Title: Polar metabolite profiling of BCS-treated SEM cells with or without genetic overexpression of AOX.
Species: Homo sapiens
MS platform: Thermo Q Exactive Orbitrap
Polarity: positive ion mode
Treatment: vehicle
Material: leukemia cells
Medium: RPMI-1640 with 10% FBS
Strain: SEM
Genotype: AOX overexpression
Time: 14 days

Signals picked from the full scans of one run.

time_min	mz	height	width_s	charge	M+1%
3.57	289.074	8.6e4	16	-	-
3.57	531.407	7.5e4	70	-	-
3.57	85.028	7.2e4	21	-	-
3.57	214.071	7.1e4	83	-	-
3.57	127.034	6.5e4	9	-	-
3.57	261.241	6.1e4	43	-	-
3.57	97.101	5.7e4	13	-	-
3.57	169.060	5.5e4	10	-	-
3.57	213.123	4.4e4	25	-	-
3.57	186.089	4.3e4	13	-	-
3.57	294.205	4.2e4	39	-	-
3.60	347.143	2.2e5	15	-	-
3.60	444.377	1.5e5	106	-	-
3.60	201.087	1.4e5	16	-	-
3.60	907.884	1.0e5	19	-	-
3.60	207.017	8.2e4	100	-	-
3.60	529.014	6.5e4	9	-	-
3.60	157.072	6.5e4	15	-	-
3.60	400.253	6.0e4	104	-	-
3.60	283.174	5.7e4	13	-	-
3.60	293.174	5.1e4	82	-	-
3.60	136.075	4.5e4	9	-	-
3.60	207.158	4.3e4	34	-	-
3.60	232.081	3.7e4	10	-	-
3.62	152.070	4.0e5	13	-	-
3.62	381.019	2.8e5	25	1	18
3.62	487.003	2.2e5	38	-	-
3.62	721.500	1.0e5	88	-	-
3.62	134.060	9.3e4	15	-	-
3.62	422.975	8.8e4	69	-	-
3.62	475.010	7.4e4	67	-	-
3.62	681.475	7.0e4	97	-	-
3.62	87.044	6.8e4	22	-	-
3.62	454.923	6.8e4	18	-	-
3.62	445.733	6.0e4	10	-	-
3.62	197.117	5.7e4	12	-	-
3.62	157.097	5.2e4	22	-	-
3.62	157.060	5.2e4	9	-	-
3.62	107.070	3.9e4	21	-	-
3.64	95.060	1.1e5	12	-	-
3.64	446.227	8.2e4	10	-	-
3.64	139.988	7.7e4	43	-	-
3.64	195.137	7.1e4	62	-	-
3.64	481.940	6.2e4	50	-	-
3.64	384.292	4.8e4	66	-	-
3.64	126.055	4.7e4	9	-	-
3.64	294.053	4.3e4	12	-	-
3.67	846.895	5.3e5	15	1	35
3.67	127.086	3.3e5	22	-	-
3.67	213.098	3.0e5	73	-	-
3.67	146.117	1.6e5	16	-	-
3.67	302.049	1.1e5	16	-	-
3.67	482.403	7.5e4	101	-	-
3.67	368.423	7.3e4	58	-	-
3.67	116.070	6.8e4	84	-	-
3.67	175.144	5.5e4	34	-	-
3.69	235.007	1.2e5	10	-	-
3.69	269.046	1.1e5	7	-	-
3.69	359.107	1.1e5	16	-	-
3.69	377.143	1.1e5	18	-	-
3.69	233.174	6.2e4	22	-	-
3.69	145.072	5.5e4	10	-	-
3.69	388.252	5.4e4	22	-	-
3.69	775.595	4.7e4	12	-	-
3.69	366.073	4.6e4	15	-	-
3.69	730.015	4.1e4	10	-	-
3.69	177.054	3.7e4	12	-	-
3.72	113.071	5.1e5	16	-	-
3.72	136.021	1.7e5	138	-	-
3.72	131.034	1.3e5	10	-	-
3.72	385.047	1.2e5	22	-	-
3.72	203.102	1.1e5	19	-	-
3.72	71.085	5.8e4	72	-	-
3.72	294.115	5.2e4	7	-	-
3.72	488.006	5.1e4	25	-	-
3.72	199.048	4.6e4	9	-	-
3.72	179.127	4.3e4	23	-	-
3.74	168.065	1.9e5	15	-	-
3.74	174.076	6.3e4	16	-	-
3.74	174.112	5.4e4	47	-	-
3.74	164.055	5.3e4	10	-	-
3.74	182.065	5.3e4	7	-	-
3.74	759.212	5.1e4	56	-	-
3.74	212.954	4.9e4	73	-	-
3.74	832.234	4.6e4	38	-	-
3.74	247.226	3.9e4	18	-	-
3.74	171.101	3.6e4	10	-	-
3.77	446.008	5.2e5	67	1	18
3.77	111.055	1.5e5	21	-	-
3.77	480.947	1.4e5	49	-	-
3.77	111.493	1.2e5	75	-	-
3.77	253.179	5.2e4	172	-	-
3.77	276.194	5.0e4	22	-	-
3.77	159.149	4.4e4	6	-	-
3.79	214.090	1.9e5	75	-	-
3.79	412.934	1.8e5	62	-	-
3.79	272.112	1.2e5	19	-	-
3.79	193.001	1.1e5	96	-	-
3.79	242.284	9.3e4	28	-	-
3.79	450.971	8.7e4	35	-	-
3.82	474.007	3.9e5	67	-	-
3.82	195.076	8.3e4	35	-	-
3.82	442.910	7.9e4	49	-	-
3.82	118.122	7.5e4	93	-	-
3.82	169.122	5.3e4	51	-	-
3.82	685.195	4.8e4	18	-	-
3.82	201.159	4.6e4	6	-	-
3.82	123.091	3.9e4	12	-	-
3.82	120.065	3.8e4	15	-	-
3.84	226.074	1.4e5	19	-	-
3.84	445.718	5.9e4	9	-	-
3.84	429.950	5.0e4	13	-	-
3.84	332.148	4.6e4	42	-	-
3.86	449.979	1.6e5	73	-	-
3.86	143.081	1.4e5	18	-	-
3.86	459.973	5.1e4	15	-	-
3.86	160.096	5.0e4	21	-	-
3.86	180.982	4.4e4	23	-	-
3.86	172.141	4.1e4	21	-	-
3.89	270.060	5.1e5	29	1	14
3.89	445.934	2.2e5	64	-	-
3.89	213.086	1.7e5	59	-	-
3.89	297.133	4.7e4	76	-	-
3.91	231.097	9.3e4	23	-	-
3.91	133.101	4.8e4	22	-	-
3.91	297.168	4.4e4	21	-	-
3.91	533.442	4.3e4	12	-	-
3.91	83.085	4.3e4	15	-	-
3.91	90.547	4.1e4	18	-	-
3.91	308.278	4.0e4	29	-	-
3.91	99.055	3.6e4	22	-	-
3.91	747.602	3.5e4	12	-	-
3.94	199.026	4.4e5	19	1	12
3.94	446.225	9.2e4	9	-	-
3.94	252.188	5.1e4	13	-	-
3.94	216.195	4.6e4	12	-	-
3.94	256.227	4.1e4	15	-	-
3.96	331.146	1.2e5	18	-	-
3.96	181.016	8.0e4	12	-	-
3.96	760.210	4.9e4	28	-	-
3.96	294.115	3.9e4	10	-	-
3.99	449.967	4.3e5	66	-	-
3.99	103.050	8.8e4	10	-	-
3.99	115.050	7.1e4	23	-	-
3.99	142.122	4.8e4	23	-	-
3.99	326.252	4.8e4	31	-	-
3.99	90.546	4.7e4	32	-	-
3.99	212.055	4.5e4	15	-	-
3.99	310.221	4.3e4	10	-	-
3.99	185.164	3.4e4	10	-	-
4.01	175.082	3.7e5	15	-	-
4.01	175.089	6.2e4	138	-	-
4.01	221.138	5.1e4	91	-	-
4.01	101.115	3.7e4	15	-	-
4.01	177.148	3.6e4	26	-	-
4.04	230.065	2.8e5	19	-	-
4.04	150.112	2.5e5	12	-	-
4.04	140.107	9.2e4	16	-	-
4.04	430.947	5.7e4	22	-	-
4.04	144.065	3.5e4	13	-	-
4.06	172.060	3.4e5	19	-	-
4.06	428.948	2.2e5	54	-	-
4.06	155.045	1.0e5	26	-	-
4.06	252.996	6.7e4	157	-	-
4.06	283.078	5.3e4	45	-	-
4.06	202.143	4.7e4	35	-	-
4.08	232.081	8.3e4	18	-	-
4.08	138.055	5.2e4	59	-	-
4.08	156.138	3.8e4	13	-	-
4.08	144.174	3.7e4	18	-	-
4.11	446.026	1.1e5	63	-	-
4.11	446.232	6.6e4	31	-	-
4.11	388.251	5.1e4	21	-	-
4.11	137.045	4.0e4	12	-	-
4.11	506.254	3.6e4	15	-	-
4.13	197.128	6.8e4	26	-	-
4.13	368.262	5.6e4	37	-	-
4.13	287.221	4.4e4	77	-	-
4.13	168.065	3.8e4	9	-	-
4.16	446.218	6.9e4	19	-	-
4.16	611.178	6.6e4	169	-	-
4.16	258.073	5.2e4	54	-	-
4.16	394.350	5.1e4	45	-	-
4.16	159.149	4.9e4	22	-	-
4.16	267.195	4.7e4	60	-	-
4.16	815.692	3.5e4	7	-	-
4.18	459.991	5.6e4	47	-	-
4.18	158.081	3.4e4	10	-	-
4.21	151.086	5.9e4	75	-	-
4.21	161.066	4.8e4	12	-	-
4.21	125.107	4.5e4	13	-	-
4.21	191.143	3.8e4	19	-	-
4.23	343.111	4.3e5	40	-	-
4.23	396.959	1.3e5	63	-	-
4.23	445.726	1.0e5	19	-	-
4.23	462.144	6.5e4	161	-	-
4.23	253.154	4.7e4	54	-	-
4.23	285.071	4.3e4	10	-	-
4.23	834.233	4.0e4	13	-	-
4.23	281.138	3.7e4	10	-	-
4.26	841.939	3.4e5	62	-	-
4.26	335.104	1.5e5	41	-	-
4.26	843.937	1.0e5	42	-	-
4.26	413.780	9.0e4	18	-	-
4.26	112.039	6.1e4	12	-	-
4.26	79.021	4.6e4	15	-	-
4.26	733.550	4.5e4	7	-	-
4.26	344.225	4.0e4	15	-	-
4.26	502.002	3.7e4	25	-	-
4.26	774.591	3.6e4	12	-	-
4.28	130.050	2.4e5	18	-	-
4.28	74.060	2.1e5	28	-	-
4.28	310.221	4.9e4	9	-	-
4.28	432.276	4.6e4	16	-	-
4.28	197.117	4.4e4	31	-	-
4.30	215.066	7.4e4	47	-	-
4.30	414.049	7.1e4	9	-	-
4.30	276.194	5.6e4	28	-	-
4.30	254.107	3.4e4	18	-	-
4.33	158.190	2.3e5	18	-	-
4.33	155.081	2.0e5	18	-	-
4.33	842.942	1.2e5	48	-	-
4.33	569.170	8.0e4	53	-	-
4.33	344.115	6.4e4	44	-	-
4.33	213.148	5.7e4	13	-	-
4.33	185.164	5.2e4	18	-	-
4.33	114.055	5.2e4	25	-	-
4.33	290.122	5.0e4	26	-	-
4.33	137.070	4.7e4	25	-	-
4.33	283.189	4.4e4	50	-	-
4.35	446.002	1.9e5	19	-	-
4.35	450.972	7.1e4	20	-	-
4.35	261.241	5.1e4	91	-	-
4.35	459.973	4.6e4	19	-	-
4.35	285.205	3.6e4	9	-	-
4.38	143.081	2.8e5	19	-	-
4.38	445.925	8.9e4	10	-	-
4.38	492.984	7.0e4	64	-	-
4.38	446.035	5.4e4	23	-	-
4.38	476.003	4.9e4	51	-	-
4.40	144.982	3.9e5	73	-	-
4.40	335.005	1.3e5	13	-	-
4.40	355.004	5.5e4	10	-	-
4.40	139.050	5.2e4	51	-	-
4.40	246.113	5.1e4	37	-	-
4.40	133.101	4.7e4	50	-	-
4.40	180.101	3.6e4	13	-	-
4.43	338.340	3.7e5	100	1	26
4.43	210.133	1.5e5	23	-	-
4.43	157.097	9.2e4	31	-	-
4.43	90.055	5.0e4	76	-	-
4.43	184.112	4.1e4	28	-	-
4.43	115.123	3.5e4	6	-	-
4.43	107.385	3.4e4	15	-	-
4.45	414.232	5.3e4	26	-	-
4.45	186.148	4.5e4	18	-	-
4.48	141.113	8.9e4	10	-	-
4.48	90.108	7.0e4	18	-	-
4.48	90.547	5.8e4	40	-	-
4.48	139.988	4.4e4	15	-	-
4.50	137.058	1.9e5	13	-	-
4.50	869.936	1.3e5	110	-	-
4.50	392.982	3.6e4	16	-	-
4.52	382.980	6.7e4	78	-	-
4.52	139.111	4.3e4	34	-	-
4.55	140.107	9.8e4	9	-	-
4.55	216.122	6.3e4	60	-	-
4.57	247.114	1.1e5	13	-	-
4.57	71.085	4.5e4	44	-	-
4.57	144.065	4.3e4	18	-	-
4.60	221.121	5.1e5	79	-	-
4.60	235.153	6.2e4	67	-	-
4.60	152.128	5.2e4	94	-	-
4.60	174.112	5.0e4	54	-	-
4.60	123.091	4.5e4	35	-	-
4.60	219.174	4.3e4	32	-	-
4.60	84.044	3.6e4	18	-	-
4.62	576.002	7.3e4	25	-	-
4.62	759.212	6.5e4	57	-	-
4.62	732.548	5.4e4	18	-	-
4.62	294.226	4.4e4	104	-	-
4.62	172.169	3.7e4	16	-	-
4.62	202.143	3.6e4	20	-	-
4.65	173.092	6.0e4	26	-	-
4.65	287.221	5.9e4	18	-	-
4.65	304.247	5.5e4	85	-	-
4.65	418.944	4.4e4	78	-	-
4.65	129.066	4.0e4	16	-	-
4.65	159.112	3.9e4	53	-	-
4.67	289.090	3.2e5	15	-	-
4.67	239.065	1.8e5	6	-	-
4.67	218.138	1.8e5	26	-	-
4.67	232.154	1.7e5	15	-	-
4.67	817.926	1.3e5	73	-	-
4.67	150.000	1.1e5	19	-	-
4.67	582.022	1.0e5	12	-	-
4.67	170.081	8.6e4	9	-	-
4.67	393.288	7.8e4	25	-	-
4.67	115.086	7.2e4	6	-	-
4.67	459.973	6.9e4	70	-	-
4.67	156.101	5.8e4	16	-	-
4.67	87.104	5.5e4	12	-	-
4.67	186.148	5.3e4	16	-	-
4.67	297.241	4.9e4	34	-	-
4.67	281.138	4.7e4	18	-	-
4.67	179.063	4.6e4	54	-	-
4.67	207.017	4.5e4	28	-	-
4.67	202.016	4.4e4	70	-	-
4.67	87.044	3.8e4	12	-	-
4.67	135.117	3.6e4	13	-	-
4.69	414.057	7.7e4	18	-	-
4.69	452.320	7.5e4	235	-	-
4.69	685.196	3.9e4	50	-	-
4.69	230.174	3.6e4	9	-	-
4.72	398.974	2.4e5	9	-	-
4.72	199.983	2.3e5	57	-	-
4.72	353.021	7.7e4	22	-	-
4.72	211.132	3.9e4	16	-	-
4.72	113.071	3.6e4	15	-	-
4.72	239.163	3.6e4	10	-	-
4.74	184.006	2.3e5	92	-	-
4.74	281.098	1.9e5	18	-	-
4.74	381.990	1.2e5	51	-	-
4.74	245.095	7.2e4	47	-	-
4.74	413.942	5.8e4	26	-	-
4.74	245.193	4.9e4	12	-	-
4.74	177.054	4.7e4	63	-	-
4.74	199.133	4.3e4	15	-	-
4.74	191.027	4.1e4	16	-	-
4.74	169.018	4.0e4	10	-	-
4.77	338.018	4.1e4	23	-	-
4.79	193.083	1.3e5	15	-	-
4.79	90.108	9.3e4	23	-	-
4.79	760.951	5.9e4	53	-	-
4.79	810.001	5.1e4	15	-	-
4.79	400.240	3.7e4	25	-	-
4.79	296.205	3.6e4	10	-	-
4.82	215.138	5.5e4	26	-	-
4.82	330.117	5.1e4	16	-	-
4.82	116.070	4.9e4	92	-	-
4.82	179.127	4.7e4	56	-	-
4.84	314.146	7.0e4	186	-	-
4.84	168.065	5.0e4	19	-	-
4.84	171.101	4.7e4	38	-	-
4.84	174.039	4.7e4	10	-	-
4.84	791.959	4.5e4	23	-	-
4.84	475.951	4.5e4	22	-	-
4.84	354.012	3.8e4	22	-	-
4.87	241.154	1.8e5	25	-	-
4.87	302.988	9.0e4	15	-	-
4.87	184.096	7.4e4	63	-	-
4.87	380.982	6.4e4	23	-	-
4.87	292.072	5.3e4	41	-	-
4.87	413.917	5.0e4	25	-	-
4.87	760.211	4.2e4	35	-	-
4.89	158.117	2.4e5	19	-	-
4.89	413.774	1.1e5	28	-	-
4.89	159.076	1.0e5	13	-	-
4.89	335.104	4.6e4	15	-	-
4.89	438.375	3.8e4	10	-	-
4.91	362.971	6.0e4	41	-	-
4.94	165.091	4.8e4	20	-	-
4.94	121.086	3.7e4	15	-	-
4.96	294.053	4.2e4	12	-	-
4.96	198.112	3.9e4	32	-	-
4.96	281.173	3.5e4	13	-	-
4.99	202.107	1.6e5	81	-	-
4.99	133.086	5.1e4	81	-	-
4.99	394.014	4.5e4	10	-	-
4.99	818.924	4.4e4	26	-	-
5.01	442.035	1.5e5	73	-	-
5.01	176.105	1.3e5	9	-	-
5.01	414.056	1.2e5	9	-	-
5.01	395.992	4.2e4	26	-	-
5.04	231.097	1.6e5	34	-	-
5.04	157.169	1.5e5	20	-	-
5.04	124.085	1.2e5	19	-	-
5.04	413.950	1.0e5	45	-	-
5.04	810.001	6.2e4	15	-	-
5.04	222.122	5.6e4	70	-	-
5.04	219.174	3.8e4	15	-	-
5.06	89.996	4.1e5	34	-	-
5.06	90.108	1.2e5	26	-	-
5.06	199.116	1.1e5	19	-	-
5.06	229.154	4.1e4	25	-	-
5.06	83.085	3.6e4	9	-	-
5.06	251.199	3.6e4	25	-	-
5.06	93.070	3.5e4	12	-	-
5.09	111.081	4.0e5	29	-	-
5.09	158.089	2.3e5	19	-	-
5.09	91.054	8.8e4	10	-	-
5.09	114.072	8.4e4	13	-	-
5.09	122.005	7.4e4	59	-	-
5.09	792.943	6.6e4	32	-	-
5.09	190.086	5.1e4	19	-	-
5.09	142.122	4.4e4	13	-	-
5.09	107.070	3.8e4	12	-	-
5.09	240.152	3.4e4	26	-	-
5.11	103.500	1.9e5	51	-	-
5.11	178.117	1.1e5	15	-	-
